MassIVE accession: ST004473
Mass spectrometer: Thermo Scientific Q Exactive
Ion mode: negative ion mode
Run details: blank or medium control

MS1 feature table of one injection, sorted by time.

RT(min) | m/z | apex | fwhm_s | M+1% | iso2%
3.82 | 311.296 | 1.2e5 | 10 | - | -
3.82 | 421.227 | 1.9e5 | 25 | 23 | -
3.82 | 326.188 | 1.6e5 | 28 | - | -
3.83 | 297.153 | 4.9e5 | 28 | - | -
3.83 | 248.080 | 4.8e5 | 11 | 24 | -
3.84 | 372.304 | 3.6e5 | 24 | - | -
3.84 | 374.301 | 1.2e5 | 22 | - | -
3.84 | 367.358 | 1.0e5 | 14 | - | -
3.85 | 265.148 | 3.8e5 | 28 | - | -
3.85 | 340.204 | 1.2e5 | 26 | - | -
3.86 | 281.249 | 9.5e5 | 10 | 20 | -
3.86 | 321.238 | 1.7e5 | 9 | - | -
3.87 | 267.233 | 1.5e5 | 10 | - | -
3.88 | 98.949 | 6.9e5 | 7 | - | -
3.88 | 319.241 | 5.4e5 | 10 | 19 | -
3.88 | 323.091 | 3.7e5 | 23 | - | -
3.88 | 116.004 | 3.5e5 | 154 | - | -
3.88 | 100.946 | 2.2e5 | 7 | - | -
3.88 | 325.087 | 1.2e5 | 20 | - | -
3.88 | 291.210 | 5.0e5 | 9 | 19 | -
3.88 | 169.007 | 2.2e5 | 158 | - | -
3.89 | 269.249 | 4.3e5 | 9 | 19 | -
3.90 | 241.218 | 9.8e5 | 9 | 20 | -
3.90 | 253.218 | 8.1e5 | 9 | 17 | -
3.90 | 118.001 | 2.3e5 | 146 | - | -
3.90 | 279.233 | 2.3e5 | 10 | - | -
3.90 | 166.062 | 1.1e5 | 23 | - | -
3.91 | 293.207 | 1.5e5 | 8 | - | -
3.91 | 427.654 | 1.2e5 | 18 | - | -
3.91 | 695.998 | 1.3e5 | 16 | - | -
3.92 | 116.929 | 1.9e5 | 27 | - | -
3.92 | 785.002 | 1.0e5 | 9 | - | -
3.94 | 171.004 | 2.0e5 | 158 | - | -
3.94 | 291.174 | 1.1e5 | 9 | - | -
3.95 | 255.197 | 5.2e5 | 11 | 20 | -
3.95 | 213.186 | 3.8e5 | 7 | - | -
3.95 | 221.082 | 1.7e5 | 8 | - | -
3.96 | 106.041 | 1.2e5 | 7 | - | -
3.96 | 500.988 | 1.1e5 | 5 | - | -
3.97 | 213.041 | 1.4e5 | 9 | - | -
3.97 | 329.153 | 5.2e5 | 7 | 21 | 36
3.97 | 267.088 | 1.9e5 | 12 | - | -
3.97 | 333.221 | 1.1e5 | 5 | - | -
3.98 | 171.030 | 2.9e5 | 9 | - | -
3.99 | 277.130 | 2.7e5 | 10 | - | -
3.99 | 253.124 | 1.5e5 | 5 | - | -
4.00 | 211.038 | 2.0e5 | 12 | - | -
4.00 | 253.085 | 5.9e5 | 13 | - | -
4.00 | 297.244 | 3.9e5 | 7 | 22 | -
4.00 | 221.155 | 1.1e5 | 6 | - | -
4.01 | 255.082 | 1.3e5 | 14 | - | -
4.01 | 237.017 | 1.9e5 | 5 | - | -
4.02 | 269.212 | 8.7e5 | 5 | 18 | -
4.02 | 245.067 | 3.5e5 | 9 | - | -
4.02 | 185.155 | 2.8e5 | 6 | - | -
4.02 | 159.030 | 2.2e5 | 11 | - | -
4.02 | 305.189 | 1.8e5 | 5 | - | -
4.02 | 377.210 | 1.5e5 | 5 | - | -
4.03 | 273.098 | 6.8e5 | 13 | - | -
4.03 | 217.108 | 5.0e5 | 6 | - | -
4.03 | 275.114 | 4.8e5 | 11 | - | -
4.03 | 299.078 | 4.6e5 | 5 | - | -
4.03 | 283.083 | 2.0e5 | 10 | - | -
4.03 | 231.124 | 2.0e5 | 6 | - | -
4.03 | 297.207 | 1.8e5 | 5 | - | -
4.03 | 179.035 | 1.5e5 | 4 | - | -
4.03 | 231.051 | 1.2e5 | 10 | - | -
4.03 | 200.050 | 1.2e5 | 5 | - | -
4.03 | 191.071 | 1.1e5 | 5 | - | -
4.03 | 289.130 | 1.0e6 | 6 | 15 | -
4.03 | 259.082 | 8.9e5 | 5 | 11 | -
4.03 | 123.045 | 7.7e5 | 4 | - | -
4.03 | 229.145 | 7.4e5 | 9 | - | -
4.03 | 115.004 | 6.2e5 | 18 | - | -
4.03 | 185.046 | 5.5e5 | 6 | - | -
4.03 | 241.181 | 5.5e5 | 4 | - | -
4.03 | 243.160 | 5.4e5 | 5 | - | -
4.03 | 243.088 | 5.1e5 | 8 | - | -
4.03 | 311.127 | 4.9e5 | 5 | - | -
4.03 | 239.093 | 4.4e5 | 6 | - | -
4.03 | 309.111 | 4.2e5 | 5 | - | -
4.03 | 297.099 | 4.1e5 | 5 | - | -
4.03 | 201.041 | 4.0e5 | 5 | - | -
4.03 | 241.072 | 4.0e5 | 6 | - | -
4.03 | 299.259 | 3.7e5 | 4 | - | -
4.03 | 317.125 | 3.6e5 | 5 | - | -
4.03 | 169.051 | 3.6e5 | 8 | - | -
4.03 | 99.045 | 3.5e5 | 8 | - | -
4.03 | 381.133 | 3.3e5 | 9 | - | -
4.03 | 303.109 | 3.2e5 | 6 | - | -
4.03 | 227.056 | 2.8e5 | 5 | - | -
4.03 | 341.234 | 2.6e5 | 6 | - | -
4.03 | 343.140 | 2.6e5 | 5 | - | -
4.03 | 311.223 | 2.5e5 | 5 | - | -
4.03 | 211.061 | 1.9e5 | 5 | - | -
4.03 | 267.160 | 1.8e5 | 4 | - | -
4.03 | 187.134 | 1.7e5 | 9 | - | -
4.03 | 291.065 | 1.7e5 | 9 | - | -
4.03 | 369.192 | 1.4e5 | 5 | - | -
4.03 | 237.077 | 1.4e5 | 5 | - | -
